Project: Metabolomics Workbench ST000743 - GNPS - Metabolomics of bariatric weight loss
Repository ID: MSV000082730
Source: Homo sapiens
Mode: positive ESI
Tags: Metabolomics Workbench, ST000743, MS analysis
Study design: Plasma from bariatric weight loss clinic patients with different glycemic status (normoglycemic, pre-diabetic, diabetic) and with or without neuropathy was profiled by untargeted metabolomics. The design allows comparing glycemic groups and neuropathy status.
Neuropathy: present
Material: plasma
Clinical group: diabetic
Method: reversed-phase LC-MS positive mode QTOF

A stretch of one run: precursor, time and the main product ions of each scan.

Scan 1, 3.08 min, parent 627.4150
610.4885 3
610.4553 10
610.4084 80
592.4975 2
574.4492 4
567.4065 4
567.3789 12
567.2595 2
567.2276 6
565.1739 4
505.1772 5
434.3738 57
433.3783 21
433.3563 8
413.2735 3
301.1409 18
219.1755 100
168.0789 2
167.0780 5
167.0681 3
141.0163 2
59.0620 10

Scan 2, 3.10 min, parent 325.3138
325.3099 100
308.1579 21
307.2572 40
267.1653 16
228.1016 11
206.0907 31
154.0274 22
150.0235 12
149.1324 12
109.0996 8
95.0941 2
88.1207 7
86.0987 7
85.0659 7

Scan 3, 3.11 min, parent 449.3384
449.3414 100
431.3701 1
417.1841 1
417.1653 2
389.3200 1
389.2594 12
371.2001 2
367.2838 39
361.0948 4
315.2234 2
243.0214 3
243.0074 1
213.0096 1
165.0331 1
149.0299 1
147.0225 2
147.0088 1
117.0073 1
59.0620 31

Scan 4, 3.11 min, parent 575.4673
573.6553 2
558.4454 4
557.4557 39
539.4550 11
539.4126 2
521.4606 2
521.4493 4
516.3341 3
515.3804 2
463.3578 4
461.3639 6
425.3510 3
413.2540 3
403.3577 10
389.3454 5
297.2406 3
296.2000 5
295.2316 2
280.1605 77
279.1581 100
278.2766 2
277.2205 4
206.0883 24
205.0842 33
150.0256 19
149.0225 55
146.9804 3
59.0616 6

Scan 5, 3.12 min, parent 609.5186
609.5197 100
592.5224 2
592.4864 14
592.4636 2
591.4527 2
591.4081 3
574.5180 2
574.4922 6
574.4500 1
573.4652 2
573.3764 2
571.2677 1
556.4697 4
551.2377 2
549.2949 10
549.2456 1
433.3700 71
431.9897 3
330.2423 6
329.2430 3
314.1461 4
303.1461 6
302.1423 5
301.1447 7
277.2279 3
205.0829 1
167.0693 16
59.0626 10

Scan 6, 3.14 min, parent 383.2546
383.2542 77
341.2367 4
324.2309 5
323.2266 100
301.1430 10

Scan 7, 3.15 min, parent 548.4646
531.4893 4
531.4375 88
531.3851 5
531.2775 100
530.4664 3
530.3835 8
513.4363 15
513.4184 5
495.4108 10
488.2184 6
433.3349 3
419.3149 3
411.1935 6
397.1948 14
330.2592 3
307.1222 8
279.2287 26
263.1363 4
251.2061 5
251.1967 13
213.1651 3
207.1056 3
195.1438 7
181.1301 5
135.1176 4
133.0704 3
119.0873 24
81.0695 3

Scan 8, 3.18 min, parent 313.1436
313.1476 73
296.2242 2
296.2057 5
296.1991 6
295.2800 2
295.2121 2
245.2238 3
239.0751 12
229.1259 3
205.0877 29
149.0225 100
91.0540 77
69.0720 2
65.0411 3
59.0569 2

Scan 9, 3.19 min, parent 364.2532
364.2498 7
347.3076 62
346.3075 3
341.2312 3
329.2947 100
328.2943 7
327.3059 2
327.2851 7
323.2250 74
273.2717 3
255.2609 15
254.2562 7
253.2523 6
85.1019 3
71.0872 3
57.0738 5

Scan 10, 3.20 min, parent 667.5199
667.5203 100
665.4070 1
649.5038 1
607.4978 15
607.3895 1
383.2477 4
365.2365 1
341.2370 1
327.2159 1
323.2255 12
309.2103 17

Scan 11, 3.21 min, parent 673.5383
673.5326 81
613.5005 2
389.2565 5
367.2809 18
329.2426 100

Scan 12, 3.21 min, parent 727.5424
727.5368 19
667.5183 100
607.4937 6
443.2657 21
383.2486 6
323.2240 5
309.2093 12

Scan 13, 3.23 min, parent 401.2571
384.3628 10
383.3189 2
383.2589 22
383.2352 7
383.1779 2
343.1982 7
341.2269 2
341.2061 7
341.0950 17
323.2256 100
88.1138 5
59.0694 4
59.0608 6

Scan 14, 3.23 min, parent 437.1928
437.1950 100
420.3084 1
419.3588 4
419.3252 1
396.2504 4
377.1290 20
363.2705 1
338.2087 3
303.1186 1
261.0440 10
217.0522 3
150.0233 1
95.0890 1
59.0610 2

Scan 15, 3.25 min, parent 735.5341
735.5266 100
675.5318 29
675.5001 71
675.3878 29
617.1916 59
429.2465 75

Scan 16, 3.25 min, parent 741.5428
681.5446 48
681.5107 48
681.4162 100
659.2634 19
397.2894 87
368.2846 56
351.1706 14
303.1838 13
184.0719 35

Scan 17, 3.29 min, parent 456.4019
456.4065 100
439.3978 10
439.3469 2
438.2958 3
421.4235 7
421.3718 9
421.3177 1
415.2757 22
414.2641 4
407.3313 6
403.3374 2
403.2949 1
397.3454 3
397.3195 2
396.2927 3
375.3760 1
295.2106 3
119.0890 2
109.1033 2
85.0314 3
85.0244 1

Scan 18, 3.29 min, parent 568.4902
568.4932 34
551.4656 44
533.4583 100
515.4493 33
497.4391 16
487.4715 2
487.4520 8
479.4319 4
451.3847 2
433.3686 3
431.3822 2
417.3657 4
415.3513 3
401.3288 5
279.2373 6
279.2234 2
265.2207 8
203.1764 2
171.0992 3

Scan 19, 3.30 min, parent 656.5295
656.5364 100
639.5121 15
639.3335 91
583.2863 5
354.1948 2
133.0848 3

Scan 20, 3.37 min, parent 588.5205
588.5162 100
571.4995 53
571.4782 29
571.4108 5
571.3853 6
553.4789 13
553.4554 9
553.4186 4
535.4972 4
535.4640 9
299.2556 20
281.2473 98
279.2308 4
263.2389 27
253.2582 6
245.2298 10
207.1685 3
193.1762 7
193.1519 4
189.1601 3
183.1377 3
179.1424 5
171.1377 6
165.1273 4
147.1185 8
123.1146 5
119.0910 3
83.0848 4

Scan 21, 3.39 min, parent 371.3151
371.3199 100
355.2217 19
354.3670 31
354.3400 56
353.2917 12
259.1904 11
147.0602 4
129.0577 65
111.0439 45
88.1126 78
71.0870 3
59.0629 82

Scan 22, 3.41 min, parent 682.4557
673.9984 28
673.9553 7
673.5034 27
665.4777 28
665.4522 28
665.3484 100
638.3832 10
637.3538 20
637.3303 15
608.2543 10
594.3774 17
545.2692 13
531.2693 58
411.1936 14
411.1732 12
397.2215 13
397.2025 19
353.1936 10
307.1163 17
279.1194 16
219.1685 8
133.0919 10
133.0838 14
133.0658 12
119.0881 28
89.0590 8
59.0672 9
59.0617 13

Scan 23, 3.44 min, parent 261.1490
201.0617 23
201.0247 15
200.0313 15
160.0036 47
158.9982 33
141.0001 6
140.0053 44
99.9852 8
99.9749 11
98.9752 100

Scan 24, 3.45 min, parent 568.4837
568.4813 70
551.4687 67
551.3324 3
533.5029 7
533.4609 100
515.4495 42
505.4607 2
497.4359 28
487.4740 6
487.4457 6
479.4323 9
455.4443 3
433.3626 8
423.4201 2
415.3557 6
319.2649 3
313.2959 3
285.2987 3
285.1704 5
284.2835 4
279.2323 8
265.2184 8
255.2272 3
235.2135 2
177.1325 4
149.1293 2
133.0881 2
89.0589 4

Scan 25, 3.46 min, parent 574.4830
557.4568 100
556.4280 2
539.4533 16
521.4263 7
503.4383 3
487.3896 3
473.3559 4
459.3428 3
455.3506 3
451.3518 3
447.3520 2
437.3416 3
409.3457 2
373.3107 2
296.1846 2
293.2443 2
279.2305 19
279.1587 45
277.2165 23
261.2206 2
205.0863 13
175.1469 2
161.1289 2
149.0219 17

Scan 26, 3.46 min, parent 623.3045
623.2991 100
563.4154 4
88.1116 1
59.0629 6

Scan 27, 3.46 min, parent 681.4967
681.4947 100
672.9739 4
664.4582 11
621.4925 1
621.3465 1
621.2955 1
603.4534 2
552.3669 2
552.3038 5
398.3084 4
385.3759 2
291.1923 1
191.0996 2
177.1124 2
155.0964 2
133.0848 2
89.0577 1

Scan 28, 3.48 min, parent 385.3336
385.3372 100
368.3985 3
368.3694 10
368.3532 9
368.2828 3
368.2665 1
367.3300 2
350.3388 1
349.2420 1
340.0334 4
324.9567 5
303.1418 8
255.2237 1
164.9336 2
163.1539 2
123.1192 1
111.0462 1
102.1249 3
97.1033 1
95.0836 2
88.1129 4
59.0628 6
57.0765 1

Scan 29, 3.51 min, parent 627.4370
627.4409 100
610.5120 1
610.4703 1
609.5344 1
609.4694 4
595.4465 1
592.4556 1
591.3911 1
574.4789 1
567.3742 14
567.3493 2
567.2673 1
567.2047 6
524.4578 1
413.2704 4
349.2778 1
349.2592 1
349.1668 1
301.1428 5
237.1170 2
97.0783 2
59.0640 6

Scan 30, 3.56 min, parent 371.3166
371.3127 100
355.2213 12
354.3533 7
354.3421 2
259.1911 54
241.1792 19
147.0658 38
129.0533 99
111.0432 32
101.0600 15
101.0233 3
83.0475 11
71.0872 3
59.0620 27

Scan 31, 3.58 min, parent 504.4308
504.4290 62
487.3942 3
469.3656 4
469.3455 4
446.3779 47
446.3484 3
428.3669 100
391.2771 4
327.2943 3
165.0927 5
164.0826 4
149.0240 2
59.0644 2

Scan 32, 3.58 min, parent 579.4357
579.4380 100
561.4932 23
543.4676 3
301.1412 88
300.2048 2

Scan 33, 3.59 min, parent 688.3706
688.3723 100
671.3480 64
653.4739 3
551.2826 39
549.2875 7
549.2656 5
547.2366 3
511.2586 5
465.1810 3
431.2281 26
413.2221 4
395.2037 5
393.2895 11
392.2922 9
391.2900 4
391.2754 3
313.1234 3
311.1167 2
285.1743 12
281.1708 2
280.1656 4
279.1622 7
271.1352 3
253.1337 2
185.0961 3
150.0235 3
149.0219 5
105.0697 5

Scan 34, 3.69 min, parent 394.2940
377.3212 21
281.1552 4
195.1264 15
170.0631 8
170.0309 11
169.0413 25
168.0417 13
168.0335 8
152.0307 39
151.0315 100
150.0266 61
149.0221 78
133.0858 5
116.1445 12
116.1036 7
114.1350 7
113.1332 3
72.0905 5
71.0859 18
59.0620 5

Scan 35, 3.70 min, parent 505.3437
505.3429 100
503.7914 5
503.2968 6
496.9117 2
496.8756 72
488.3534 9
488.2969 4
487.4138 9
469.3799 3
459.4264 3
459.2836 3
447.3889 7
447.3730 4
392.2710 2
385.3787 4
370.7406 2
362.2199 13
353.2251 2
341.3355 2
309.1936 4
265.1672 5
243.1507 2
221.1383 6
177.1128 10
133.0871 14
89.0593 6
71.0890 3
59.0626 14

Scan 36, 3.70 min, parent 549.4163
549.4159 100
541.4066 2
540.9019 23
532.4470 11
532.3905 1
532.2867 2
531.4291 1
514.4534 1
514.4394 2
496.4261 1
489.2502 21
459.2842 2
414.7621 3
406.2568 1
377.1336 3
353.2155 2
341.3326 2
317.1174 3
317.0997 5
295.2257 2
279.2293 2
271.1394 1
243.1502 1
221.1396 1
204.9801 3
177.1114 3
133.0843 4
89.0600 3

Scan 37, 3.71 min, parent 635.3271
635.3245 100
579.2649 17
575.3915 1
523.2025 14
467.1360 5
417.1617 1
411.0830 1
361.0961 3
305.0375 1
297.1221 1
279.1157 1
271.2053 1
241.1956 1
223.0518 1
219.1734 3
215.1387 1
163.1117 3
59.0624 1

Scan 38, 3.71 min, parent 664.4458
664.4426 100
647.5109 2
647.4678 2
647.4050 2
629.5424 7
629.4039 48
629.3809 3
628.4830 4
602.7640 2
601.4947 4
601.4297 15
543.9129 3
441.2792 2
423.2811 5
365.1576 3
347.1541 6
329.1304 5
319.1548 2
301.1441 7
285.1452 2
283.1415 6
279.2329 3
265.2556 5
229.1179 3
207.1336 2
203.1389 5
201.1273 3
161.1324 19

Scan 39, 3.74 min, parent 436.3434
436.3460 100
419.3741 17
418.3893 4
391.3298 1
391.3057 6
391.2870 34
383.3189 1
377.1274 10
372.2689 1
279.1541 6
261.1421 6
261.0367 5
167.0280 6
149.0226 36
71.0861 1

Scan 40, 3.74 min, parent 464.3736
464.3753 100
447.3846 17
447.2878 23
447.1214 1
429.3733 1
423.3448 5
423.3230 14
423.2983 6
205.1613 1
181.0343 3
165.0928 12
102.1245 1
88.1218 2
74.0977 45

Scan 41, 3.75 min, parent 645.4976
645.4949 100
628.2637 2
585.3688 4
460.2890 2
459.2736 4
184.0713 20
133.0874 1

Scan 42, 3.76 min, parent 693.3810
693.3812 100
633.4384 2
415.2927 8
415.2747 21
414.2675 23
413.2997 1
413.2717 8
413.2552 5
347.2420 1
303.1628 2
303.1438 3
302.1462 6
301.1434 9
59.0633 3

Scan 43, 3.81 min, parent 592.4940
592.4899 86
575.4694 100
574.4896 5
574.4070 5
557.4976 2
557.4571 44
557.4305 7
557.3093 3
539.4483 27
532.3189 10
532.2941 2
521.4590 2
521.4301 2
511.4364 3
471.2527 6
457.3746 3
420.1812 2
403.3509 16
389.3431 6
385.2932 2
279.2339 42
279.1584 6
277.2195 9
261.2266 2
245.2291 4
185.1385 2
171.1087 3
161.9617 2

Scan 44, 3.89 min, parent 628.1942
628.1974 79
611.1675 6
593.1622 7
445.1206 28
429.0900 14
371.1026 100
355.0703 89
341.0200 16
297.0824 7
281.0508 17
266.9985 16
241.0749 3
223.0634 22
207.0321 6

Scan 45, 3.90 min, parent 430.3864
430.3905 100
413.3613 5
413.3118 1
413.2555 1
412.3864 1
395.3880 10
395.3569 2
377.3806 3
377.3325 1
359.3647 2
318.0987 1
311.2821 1
297.2780 15
283.2691 1
255.2265 1
239.2349 1
225.2260 1
213.1792 1
204.9621 1
177.1629 1
174.1463 5
156.1388 1
116.1058 1
98.0960 1
95.0851 1
88.1135 1
59.0637 1

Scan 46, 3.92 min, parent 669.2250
669.2200 100
652.4733 1
652.4193 6
652.3472 1
633.4412 2
633.3792 1
633.3312 1
616.1942 1
609.4062 1
609.3718 4
609.3295 2
609.2703 4
606.9140 2
597.4833 2
597.4523 3
596.3704 3
565.1538 1
564.8669 1
542.4542 3
540.3156 2
413.2567 4
333.2067 1
280.2195 2
279.2487 1
279.0968 2
219.1739 13
184.0689 2
59.0622 17

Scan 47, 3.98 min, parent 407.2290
407.2319 100
390.3082 2
389.3799 8
389.3540 8
375.3185 2
301.1391 4
295.1045 35
182.9777 77
164.9673 52
149.0254 3
136.9728 70
129.1005 10
129.0513 2
108.9775 7
106.9624 2
87.0564 4
78.9698 3
71.0861 5
59.0624 4
57.0734 3

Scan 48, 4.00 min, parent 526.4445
526.4435 100
509.4757 1
509.4487 2
509.4246 8
491.4414 12
491.3282 2
473.4357 12
463.3893 2
438.4481 2
437.4379 1
413.2697 4
385.2726 1
327.1964 5
249.1781 3
209.1604 1
184.0708 1
133.0852 1
125.1283 1
125.0568 1
109.0989 1
102.1281 1
88.1127 24

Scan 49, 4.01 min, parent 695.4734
695.4797 100
678.4515 46
635.3843 5
622.3922 5
597.4095 5
580.5391 78
579.5231 2
460.2769 4
415.2874 2
219.1748 69
59.0619 2

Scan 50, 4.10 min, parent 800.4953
800.4996 100
797.9171 1
782.5615 1
782.5100 1
740.3509 1
738.4415 1
696.4296 1
410.3278 1
409.3301 1
393.2941 8
392.2890 16
391.2863 9
280.1558 1
279.1625 1
262.1504 1
184.0715 1
168.0371 1
167.0322 1
150.0247 1
149.0239 4
102.1283 1
59.0627 3

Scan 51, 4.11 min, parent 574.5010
557.4652 100
539.4609 25
521.4479 10
473.3618 3
465.4298 27
437.4367 54
419.4251 22
401.4208 5
325.3118 2
279.2278 5
279.1594 36
277.2155 4
269.2469 3
205.0854 13
149.0228 20
